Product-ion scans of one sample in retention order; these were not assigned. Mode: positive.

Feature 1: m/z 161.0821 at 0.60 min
(161.0823,100.00)  (134.0713,16.11)  (121.0638,23.46)  (120.0560,64.65)  (119.0608,17.26)  (96.0449,31.91)  (95.0607,17.72)  (93.0452,64.75)  (68.0502,36.87)  (54.0346,16.94)

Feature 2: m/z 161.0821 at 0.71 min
(161.0824,100.00)  (134.0711,20.94)  (121.0637,29.05)  (120.0558,86.08)  (119.0605,21.63)  (96.0447,17.24)  (95.0607,21.84)  (93.0452,68.41)  (92.0500,7.17)  (68.0501,36.25)

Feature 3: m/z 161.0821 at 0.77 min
(161.0823,100.00)  (134.0713,10.00)  (121.0639,32.13)  (120.0558,91.99)  (119.0606,17.97)  (96.0449,32.10)  (95.0607,18.99)  (93.0451,82.47)  (68.0501,38.35)  (54.0346,16.02)

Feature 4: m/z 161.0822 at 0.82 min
(161.0821,100.00)  (134.0712,25.46)  (121.0637,48.95)  (120.0557,65.53)  (119.0604,9.86)  (96.0447,12.52)  (95.0607,9.94)  (93.0451,39.53)  (79.0295,18.53)  (68.0500,21.36)

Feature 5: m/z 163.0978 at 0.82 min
(163.0977,59.33)  (140.0817,6.15)  (136.0869,20.78)  (123.0800,5.68)  (122.0714,68.55)  (121.0640,10.08)  (113.9639,4.69)  (95.0607,5.53)  (81.0452,78.66)  (54.0345,100.00)

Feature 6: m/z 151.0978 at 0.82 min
(151.0976,100.00)  (134.0712,8.35)  (124.0870,12.80)  (111.0793,99.73)  (110.0836,8.75)  (110.0715,40.38)  (109.0765,13.83)  (69.0453,17.73)  (68.0501,9.00)  (67.0297,8.29)

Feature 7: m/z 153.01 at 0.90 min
(141.0161,17.94)  (123.0084,100.00)  (122.9421,23.51)  (111.9686,14.84)  (109.0111,69.68)  (101.0137,43.29)  (79.0218,56.59)  (72.9377,18.42)  (63.0071,28.64)  (61.0113,27.03)

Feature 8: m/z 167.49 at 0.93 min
(157.0109,33.57)  (152.9303,30.13)  (150.9512,14.27)  (134.9198,100.00)  (116.9094,19.13)  (90.9481,16.58)  (79.0218,54.10)  (78.0139,25.15)  (62.9906,14.99)  (61.0113,22.41)

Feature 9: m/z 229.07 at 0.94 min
(229.0685,20.08)  (216.9288,3.52)  (198.9542,4.24)  (198.9177,4.34)  (180.9436,3.39)  (168.9616,32.08)  (151.9517,3.60)  (150.9510,100.00)  (120.9405,3.90)  (61.0113,72.41)

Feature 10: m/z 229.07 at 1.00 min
(216.9281,7.82)  (168.9619,30.66)  (150.9510,100.00)  (144.9475,4.45)  (88.0758,3.79)  (61.0113,81.69)

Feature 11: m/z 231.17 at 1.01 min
(214.1439,6.46)  (213.1597,12.83)  (148.9699,4.15)  (131.1180,21.40)  (115.0950,3.88)  (114.0916,100.00)  (101.0600,4.14)  (85.9802,52.44)  (55.0550,4.49)

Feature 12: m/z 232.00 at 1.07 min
(231.9967,100.00)  (213.9860,50.68)  (185.9912,92.43)  (114.0915,23.69)  (85.9799,2.79)

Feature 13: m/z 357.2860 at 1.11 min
(357.2858,52.98)  (340.2596,38.21)  (339.2745,15.28)  (322.2484,12.66)  (244.2018,51.71)  (227.1752,100.00)  (209.1649,20.31)  (131.1180,32.15)  (114.0916,94.19)  (96.0811,15.55)

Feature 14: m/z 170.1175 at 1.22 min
(170.1174,24.10)  (152.1068,32.86)  (89.0713,10.04)  (72.0449,7.35)  (70.0657,100.00)

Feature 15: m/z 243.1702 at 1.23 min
(131.1180,13.09)  (115.0950,3.76)  (114.0915,100.00)  (113.0599,23.58)  (85.0652,35.42)  (84.9602,4.35)

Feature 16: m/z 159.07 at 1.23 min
(153.9557,20.81)  (146.9612,33.52)  (135.9453,49.71)  (128.9508,100.00)  (125.0026,21.22)  (107.9507,16.25)  (106.9923,16.30)  (90.9481,18.84)  (57.0342,15.94)  (55.9351,82.67)

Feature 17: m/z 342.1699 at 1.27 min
(342.1701,100.00)  (297.1118,7.81)  (282.0877,3.27)  (271.0963,6.09)  (265.0865,15.12)  (243.1014,6.65)  (237.0909,5.80)  (72.0814,74.17)  (70.0655,6.02)  (58.0658,48.39)

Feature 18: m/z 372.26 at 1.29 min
(314.9869,6.68)  (294.9547,34.03)  (228.9268,6.95)  (161.9211,6.14)  (133.0859,45.53)  (89.0601,100.00)  (64.8975,5.73)  (56.0837,6.16)

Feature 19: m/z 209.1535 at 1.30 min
(203.9382,42.11)  (167.1431,62.99)  (151.1118,29.88)  (125.0962,21.25)  (121.1014,41.28)  (109.1016,23.25)  (107.0858,20.84)  (83.0860,35.33)  (83.0496,100.00)  (55.0550,47.41)

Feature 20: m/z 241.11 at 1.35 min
(195.1023,6.22)  (192.0779,46.07)  (182.0896,5.50)  (181.0858,100.00)  (180.9841,50.78)  (177.0547,6.20)  (162.9735,55.42)  (154.0623,5.94)  (102.9705,11.19)  (84.9601,89.26)

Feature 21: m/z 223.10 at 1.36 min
(192.0779,52.20)  (178.9458,5.71)  (177.0547,8.90)  (118.9250,8.35)  (90.9481,9.91)  (72.9375,8.00)  (71.9299,16.37)  (62.0191,100.00)  (61.0112,10.55)  (55.9351,10.74)

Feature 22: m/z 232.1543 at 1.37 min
(214.1436,25.95)  (132.1020,17.96)  (115.0950,3.67)  (115.0755,3.61)  (114.0915,100.00)  (101.0599,4.31)  (96.0811,4.03)  (69.0703,3.82)  (55.0548,3.95)

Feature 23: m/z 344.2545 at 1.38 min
(327.2268,13.38)  (326.2441,16.48)  (244.2017,12.81)  (228.1594,13.44)  (227.1752,33.52)  (131.1179,16.78)  (114.0915,100.00)  (96.0810,4.59)  (89.0601,7.63)

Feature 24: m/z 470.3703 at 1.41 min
(470.3705,52.69)  (453.3430,28.15)  (357.2859,50.88)  (340.2592,52.20)  (322.2479,29.69)  (244.2014,43.16)  (227.1753,90.62)  (226.1912,25.85)  (209.1645,43.87)  (114.0915,100.00)

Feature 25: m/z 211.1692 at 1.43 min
(211.1691,33.01)  (193.1588,16.92)  (155.1065,38.72)  (137.0961,35.96)  (135.1169,25.29)  (109.1014,45.63)  (99.0808,100.00)  (95.0859,36.89)  (95.0496,21.81)  (83.0860,24.12)

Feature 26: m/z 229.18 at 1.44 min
(161.0925,9.48)  (155.1066,20.14)  (137.0960,14.49)  (135.1169,10.38)  (109.1015,40.28)  (99.0808,100.00)  (99.0444,14.31)  (95.0860,22.31)  (95.0497,12.20)  (69.0705,9.89)

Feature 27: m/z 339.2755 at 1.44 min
(339.2753,100.00)  (322.2484,0.82)  (304.3758,0.80)  (227.1753,12.99)  (226.1915,2.89)  (209.1648,3.52)  (131.1178,1.53)  (114.0915,23.77)  (113.1080,0.88)  (96.0811,7.15)

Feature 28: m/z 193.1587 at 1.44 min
(193.1586,100.00)  (175.1479,50.20)  (137.0962,52.49)  (135.1167,87.60)  (133.1010,47.71)  (109.1015,76.32)  (107.0857,47.53)  (99.0806,36.21)  (95.0858,37.74)  (93.0701,41.85)

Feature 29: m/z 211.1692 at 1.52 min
(211.1692,24.11)  (193.1586,12.95)  (155.1066,30.71)  (137.0961,26.03)  (135.1170,23.17)  (109.1014,38.82)  (99.0808,100.00)  (95.0859,29.54)  (95.0495,20.25)  (83.0860,22.00)

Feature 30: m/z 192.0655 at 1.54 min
(192.0652,15.91)  (175.0590,3.75)  (174.0549,100.00)  (150.9509,6.40)  (148.0392,15.83)  (146.0599,52.29)  (120.0444,4.49)  (62.0192,3.51)  (61.0113,8.44)  (55.0184,3.64)

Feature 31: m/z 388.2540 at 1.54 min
(373.6950,3.65)  (133.0860,33.25)  (115.0946,6.76)  (114.0915,14.89)  (89.0601,100.00)

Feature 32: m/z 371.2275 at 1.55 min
(227.1754,4.12)  (133.0862,16.85)  (114.0913,13.70)  (89.0601,100.00)  (64.0148,23.75)  (64.0111,6.62)

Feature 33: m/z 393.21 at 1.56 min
(393.2095,100.00)  (356.7850,1.11)  (281.1389,1.12)  (266.1844,1.41)  (150.0268,4.63)  (149.0232,12.78)  (71.0863,1.17)  (60.9415,1.02)

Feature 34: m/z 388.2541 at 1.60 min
(144.9317,4.65)  (133.0858,31.69)  (89.0601,100.00)  (84.0815,4.53)  (54.9067,4.77)

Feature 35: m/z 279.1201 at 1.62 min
(279.1202,39.33)  (219.0568,7.78)  (191.0745,6.19)  (149.0233,100.00)  (142.0982,5.90)  (104.9082,5.21)  (63.9019,32.74)  (63.8981,62.01)  (61.0112,22.85)

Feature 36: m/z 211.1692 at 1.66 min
(193.1581,41.28)  (137.0962,40.06)  (135.1169,51.46)  (133.1012,41.31)  (109.1013,56.79)  (107.0857,36.74)  (99.0807,100.00)  (99.0443,53.08)  (95.0858,56.79)  (95.0495,83.25)

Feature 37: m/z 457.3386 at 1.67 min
(439.3273,15.28)  (357.2854,8.11)  (340.2594,11.00)  (244.2022,15.98)  (228.1586,16.41)  (227.1755,33.94)  (209.1644,9.05)  (131.1176,11.65)  (114.0915,100.00)  (96.0812,8.78)

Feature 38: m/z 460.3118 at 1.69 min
(205.0463,3.03)  (133.0858,28.66)  (89.0601,100.00)  (87.0443,3.53)  (65.0024,16.20)

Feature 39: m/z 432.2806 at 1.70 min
(133.0858,29.91)  (89.0601,100.00)  (87.0443,3.22)  (64.0024,6.99)  (63.9987,14.14)

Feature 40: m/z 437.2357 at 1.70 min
(437.2355,100.00)  (414.3436,0.87)  (300.0741,0.72)  (181.0448,0.70)  (149.0235,1.54)  (140.8693,0.75)  (71.1047,0.79)  (64.0542,10.80)

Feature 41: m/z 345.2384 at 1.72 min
(327.2270,24.87)  (245.1859,16.93)  (228.1592,56.74)  (227.1757,7.35)  (132.1017,14.40)  (115.0753,4.69)  (114.0915,100.00)  (96.0811,5.66)  (63.9625,19.36)

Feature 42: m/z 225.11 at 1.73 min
(195.1016,48.75)  (183.0171,6.90)  (181.0858,100.00)  (180.0781,18.14)  (165.0066,48.95)  (164.0832,14.77)  (163.0750,7.82)  (146.9960,7.06)  (137.0114,10.85)  (62.0190,7.03)

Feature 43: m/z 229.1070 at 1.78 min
(229.1063,3.63)  (211.0959,21.81)  (170.0890,4.16)  (169.0858,100.00)  (167.0697,3.17)  (141.0905,21.17)  (139.0388,86.82)  (109.0651,10.39)  (83.0495,25.42)  (81.0702,4.00)

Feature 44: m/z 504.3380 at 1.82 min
(133.0859,40.75)  (89.0601,100.00)  (87.0445,3.88)  (63.9160,33.37)

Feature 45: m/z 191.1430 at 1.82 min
(191.1429,100.00)  (173.1323,60.01)  (145.1010,35.64)  (133.1012,89.50)  (131.0856,37.16)  (121.1014,55.13)  (107.0857,75.20)  (93.0703,39.33)  (81.0704,36.04)  (61.0113,35.33)

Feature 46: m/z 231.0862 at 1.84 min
(129.0546,34.89)  (111.0806,5.77)  (87.0445,26.95)  (83.0861,11.22)  (69.0341,100.00)

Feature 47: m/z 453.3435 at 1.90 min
(453.3429,51.66)  (435.3329,40.70)  (322.2491,80.37)  (228.1589,33.42)  (227.1753,23.13)  (226.1911,30.00)  (209.1648,100.00)  (114.0915,85.94)  (113.1073,16.02)  (96.0811,29.98)

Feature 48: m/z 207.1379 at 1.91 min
(207.1379,31.81)  (189.1272,12.18)  (184.9690,11.98)  (149.0960,21.70)  (147.1165,12.57)  (123.1169,74.22)  (121.1013,12.24)  (109.1014,14.98)  (107.0860,9.44)  (85.0289,100.00)

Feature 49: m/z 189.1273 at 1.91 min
(189.1273,100.00)  (174.1040,8.34)  (171.1167,75.29)  (159.1170,12.52)  (156.0932,28.71)  (147.1166,31.69)  (147.0805,10.29)  (145.1012,17.92)  (144.9469,8.09)  (119.0856,16.27)

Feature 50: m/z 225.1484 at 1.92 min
(193.0858,20.47)  (181.0859,24.63)  (168.0782,28.81)  (167.0700,35.89)  (165.0909,52.20)  (165.0067,58.79)  (151.0754,86.82)  (123.1169,75.34)  (95.0495,48.49)  (85.0288,100.00)

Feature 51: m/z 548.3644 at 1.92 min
(133.0858,23.66)  (89.0601,100.00)  (87.0446,4.63)

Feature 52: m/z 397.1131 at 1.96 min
(361.0908,8.47)  (319.0810,9.57)  (301.0717,17.97)  (283.0602,8.87)  (259.0596,27.17)  (255.0646,4.46)  (235.0600,100.00)  (233.0451,8.47)  (217.0493,32.13)  (205.0493,52.00)

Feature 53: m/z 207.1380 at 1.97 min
(207.1381,48.22)  (189.1272,27.88)  (184.9688,37.13)  (149.0960,51.03)  (123.1169,34.62)  (123.0805,85.89)  (119.0855,33.79)  (107.0857,33.94)  (95.0859,100.00)  (85.0288,34.89)

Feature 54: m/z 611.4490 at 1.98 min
(357.2858,6.99)  (341.2429,7.79)  (340.2581,12.83)  (322.2480,7.47)  (244.2011,9.87)  (228.1590,22.07)  (227.1752,27.54)  (226.1912,6.73)  (209.1645,11.52)  (114.0915,100.00)

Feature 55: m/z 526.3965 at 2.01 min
(357.2840,6.86)  (341.2420,8.10)  (340.2580,7.62)  (244.2012,7.37)  (228.1590,17.20)  (227.1754,21.88)  (226.1907,5.27)  (209.1646,8.53)  (131.1175,6.13)  (114.0915,100.00)

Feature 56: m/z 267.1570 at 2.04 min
(267.1564,100.00)  (207.1350,5.34)  (87.0754,5.22)  (74.9840,5.09)  (63.9143,88.77)  (63.9106,21.86)

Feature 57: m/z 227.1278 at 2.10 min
(209.1172,16.00)  (194.0938,22.13)  (182.0891,4.85)  (181.0857,100.00)  (179.1047,4.15)  (178.0987,36.79)  (177.0910,4.29)  (168.0783,7.92)  (166.0622,10.81)  (114.0914,5.28)

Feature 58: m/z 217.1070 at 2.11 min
(217.1070,20.03)  (173.0807,38.60)  (155.0702,100.00)  (129.0546,8.18)  (127.0754,7.69)  (111.0443,64.89)  (101.0600,15.04)  (89.0601,9.35)  (83.0496,19.81)  (55.0549,9.78)

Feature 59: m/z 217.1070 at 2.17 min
(217.1065,21.69)  (173.0807,39.82)  (157.0110,37.18)  (155.0702,100.00)  (129.0548,9.01)  (111.0443,58.89)  (101.0600,14.70)  (89.0599,7.89)  (83.0496,17.59)  (55.0549,10.41)

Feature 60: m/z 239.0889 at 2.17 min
(239.0889,100.00)  (133.1008,5.85)  (90.9477,6.07)  (89.0600,13.05)  (56.0015,5.48)  (55.9351,8.37)

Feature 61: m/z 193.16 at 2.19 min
(193.1586,100.00)  (175.1481,35.18)  (137.0958,29.83)  (135.1167,42.16)  (133.1011,28.96)  (119.0856,22.50)  (109.1015,38.77)  (107.0854,23.23)  (99.0808,18.29)  (95.0858,28.34)

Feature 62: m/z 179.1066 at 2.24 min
(179.1066,100.00)  (161.0961,26.44)  (134.9562,7.62)  (133.1012,56.93)  (121.0651,5.94)  (119.0857,5.73)  (107.0858,31.69)  (105.0702,9.03)  (93.0703,12.82)  (91.0547,4.57)

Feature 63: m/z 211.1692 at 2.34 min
(175.1481,25.02)  (137.0961,25.37)  (135.1168,60.40)  (133.1013,20.67)  (123.1169,20.78)  (123.0806,25.37)  (109.1014,100.00)  (95.0859,44.19)  (81.0703,21.04)  (69.0705,25.02)

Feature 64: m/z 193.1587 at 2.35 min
(193.1587,100.00)  (175.1481,63.87)  (135.1168,75.88)  (133.1012,47.71)  (123.0805,45.48)  (121.1013,41.09)  (119.0856,48.27)  (109.1014,70.36)  (95.0859,46.09)  (81.0704,39.58)

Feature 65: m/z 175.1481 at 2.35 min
(175.1481,100.00)  (147.1167,9.65)  (133.1012,73.97)  (119.0857,51.42)  (107.0858,6.58)  (105.0702,13.02)  (95.0859,7.09)  (93.0702,3.52)  (81.0704,10.00)  (69.0705,10.02)

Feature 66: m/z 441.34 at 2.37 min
(357.2852,4.41)  (340.2585,5.76)  (244.2018,9.33)  (228.1592,10.58)  (227.1750,20.72)  (226.1908,5.45)  (209.1649,4.58)  (131.1178,6.76)  (114.0915,100.00)  (96.0810,4.01)

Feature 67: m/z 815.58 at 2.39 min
(815.5795,100.00)  (641.8837,0.75)

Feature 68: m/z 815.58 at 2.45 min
(815.5809,100.00)  (280.1513,0.77)  (110.0297,0.72)  (61.0273,0.74)

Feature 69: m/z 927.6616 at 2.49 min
(927.6617,100.00)  (64.4722,2.15)

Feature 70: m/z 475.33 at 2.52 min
(475.3263,11.11)  (341.2439,4.84)  (322.2484,5.51)  (228.1593,15.64)  (227.1753,4.98)  (226.1912,4.33)  (209.1647,12.68)  (132.1020,3.96)  (114.0916,100.00)  (96.0811,7.71)

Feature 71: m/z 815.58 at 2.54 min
(815.5806,100.00)  (770.4466,1.14)  (564.1386,1.18)  (276.6942,1.04)

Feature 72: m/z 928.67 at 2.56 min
(928.6641,100.00)  (622.3900,0.61)  (537.7107,0.60)  (434.4100,0.58)  (348.3990,0.53)  (238.0332,0.59)  (182.1831,0.52)

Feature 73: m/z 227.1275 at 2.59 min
(209.1170,15.16)  (194.0936,21.20)  (182.0898,6.96)  (181.0857,100.00)  (179.1050,4.40)  (179.0700,4.30)  (178.0986,38.57)  (168.0778,8.20)  (166.0621,12.54)  (151.0753,5.22)

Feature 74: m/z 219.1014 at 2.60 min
(219.1014,39.92)  (201.0909,38.79)  (189.0909,100.00)  (174.0674,46.29)  (169.0645,14.50)  (159.0803,26.44)  (157.0647,16.20)  (141.0697,16.06)  (131.0855,26.15)  (129.0699,14.07)

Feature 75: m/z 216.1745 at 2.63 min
(216.1745,10.00)  (149.1154,5.67)  (148.1119,100.00)  (69.0704,22.19)

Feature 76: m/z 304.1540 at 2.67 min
(226.8943,9.12)  (208.8831,3.91)  (201.0909,3.27)  (178.0574,3.23)  (177.0544,100.00)  (145.0282,26.25)  (128.1068,21.85)  (114.0913,6.30)  (70.0656,19.46)

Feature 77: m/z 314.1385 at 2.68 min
(178.0576,4.71)  (177.0544,100.00)  (145.0283,39.14)  (121.0648,55.71)  (63.9868,5.48)  (63.9830,5.85)

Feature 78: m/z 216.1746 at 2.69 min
(216.1747,13.48)  (157.0112,13.21)  (149.1156,6.67)  (148.1119,100.00)  (69.0705,26.93)

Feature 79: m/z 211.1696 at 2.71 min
(175.1482,28.22)  (137.0961,63.48)  (135.1166,24.28)  (123.0444,26.22)  (109.1017,26.90)  (107.0859,64.79)  (105.0701,24.45)  (99.0809,29.76)  (95.0497,100.00)  (71.0497,32.81)

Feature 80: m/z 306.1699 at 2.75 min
(178.0578,5.07)  (177.0544,100.00)  (145.0282,18.47)  (130.1226,36.99)  (112.1121,4.45)  (70.0656,6.30)  (63.9299,17.54)

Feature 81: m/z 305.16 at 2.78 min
(178.0578,16.55)  (177.0544,100.00)  (145.0282,25.54)  (128.1069,12.02)  (70.0656,9.13)

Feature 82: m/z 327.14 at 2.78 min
(327.1383,100.00)  (294.9329,10.03)  (153.1670,8.83)  (114.0914,54.55)

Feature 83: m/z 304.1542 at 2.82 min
(226.8934,3.72)  (178.0582,5.57)  (177.0544,100.00)  (145.0282,22.07)  (128.1069,11.51)  (70.0656,7.77)

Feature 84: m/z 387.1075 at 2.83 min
(192.0774,32.84)  (191.0699,100.00)  (179.0335,26.64)  (178.0614,10.82)  (177.0546,8.22)  (176.0465,13.43)  (160.0520,8.02)  (131.0489,29.49)  (114.0914,21.67)  (103.0545,8.67)

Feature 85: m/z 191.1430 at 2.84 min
(191.1430,100.00)  (173.1323,64.01)  (149.0956,33.35)  (133.1010,75.05)  (131.0853,27.73)  (121.1011,29.05)  (107.0857,39.31)  (105.9633,30.35)  (105.0703,29.42)  (93.0702,24.28)

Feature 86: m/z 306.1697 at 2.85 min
(178.0580,7.40)  (177.0543,100.00)  (145.0283,14.69)  (130.1226,35.01)  (70.0656,5.47)

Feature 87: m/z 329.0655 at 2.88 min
(329.0645,15.62)  (314.0417,4.09)  (301.0700,15.93)  (296.1636,6.34)  (273.0760,11.44)  (245.0803,10.94)  (221.0078,17.44)  (193.0122,3.20)  (135.0438,100.00)  (114.0911,5.36)

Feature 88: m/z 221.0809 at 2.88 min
(221.0803,58.40)  (206.0573,43.63)  (193.0859,51.17)  (191.0336,50.78)  (190.0622,100.00)  (178.0621,32.42)  (175.0386,15.33)  (174.9847,18.90)  (162.0670,28.78)  (147.1167,15.60)

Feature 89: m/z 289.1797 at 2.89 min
(271.1692,13.72)  (233.1166,100.00)  (229.1583,23.16)  (215.1064,12.41)  (189.0908,11.99)  (173.0961,27.12)  (147.0797,13.07)  (145.1011,12.95)  (109.0647,42.02)  (81.0701,13.26)

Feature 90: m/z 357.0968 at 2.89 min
(339.0862,13.18)  (179.0334,39.36)  (177.0178,7.53)  (162.0672,18.63)  (161.0594,100.00)  (149.0231,10.16)  (147.0436,11.03)  (146.0362,13.04)  (114.0915,7.56)  (72.0811,8.97)

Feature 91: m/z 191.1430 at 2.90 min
(191.1428,100.00)  (173.1318,34.57)  (147.1166,22.75)  (135.0804,24.08)  (133.1010,30.30)  (131.0850,32.25)  (121.1018,28.93)  (107.0856,37.99)  (105.9631,19.42)  (95.0859,23.50)

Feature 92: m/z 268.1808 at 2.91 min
(268.1806,14.62)  (195.0915,48.27)  (175.1227,13.15)  (74.0969,100.00)

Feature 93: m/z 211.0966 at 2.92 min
(211.0960,100.00)  (183.0650,16.82)  (169.0863,33.13)  (167.0705,25.83)  (151.0751,55.91)  (135.0441,25.90)  (123.0805,19.36)  (99.0443,18.65)  (83.0132,37.11)  (79.0546,19.68)

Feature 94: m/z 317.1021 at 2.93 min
(177.0542,11.16)  (135.0439,100.00)  (123.0440,19.34)  (95.0493,4.37)

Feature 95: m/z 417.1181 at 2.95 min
(207.0286,100.00)  (192.0780,25.12)  (191.0704,9.67)  (181.0492,9.98)  (180.0780,7.26)  (179.0337,75.83)  (177.0544,9.22)  (167.0704,24.05)  (161.0595,27.03)  (133.0649,11.61)

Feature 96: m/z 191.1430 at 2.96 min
(191.1428,100.00)  (173.1323,55.62)  (147.1167,26.37)  (135.0803,36.21)  (133.1011,32.91)  (131.0855,42.19)  (121.1012,53.08)  (109.1013,73.29)  (107.0857,63.13)  (71.0497,27.59)

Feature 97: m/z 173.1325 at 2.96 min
(173.1323,100.00)  (171.1166,2.58)  (158.1089,14.73)  (149.9403,3.02)  (145.1010,15.50)  (144.0940,2.69)  (131.9297,3.35)  (131.0855,52.15)  (119.0857,4.47)  (105.0700,3.43)

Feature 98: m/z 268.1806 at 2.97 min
(268.1816,14.04)  (195.0914,52.25)  (175.1226,10.41)  (140.1182,7.40)  (128.1185,3.97)  (74.0969,100.00)

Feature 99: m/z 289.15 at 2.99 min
(289.1527,18.65)  (196.0950,19.97)  (195.0915,100.00)  (94.0655,10.21)

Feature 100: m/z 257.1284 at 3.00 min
(257.1283,40.09)  (242.1048,65.19)  (230.1174,24.74)  (229.1332,100.00)  (229.0977,41.11)  (228.0886,38.38)  (212.1068,36.82)  (202.1227,17.83)  (201.1389,17.74)  (164.0707,19.01)

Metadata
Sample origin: Euphorbiaceae
Acquired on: Q-Exactive Plus
Preparation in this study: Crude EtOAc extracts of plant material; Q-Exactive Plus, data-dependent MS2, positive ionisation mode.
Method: Q-Exactive Plus, ddMS2, positive mode
Extract: ethyl acetate
Material: plant crude extract
Setting: New Caledonia
Data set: New Caledonian Euphorbiaceae part1
Repository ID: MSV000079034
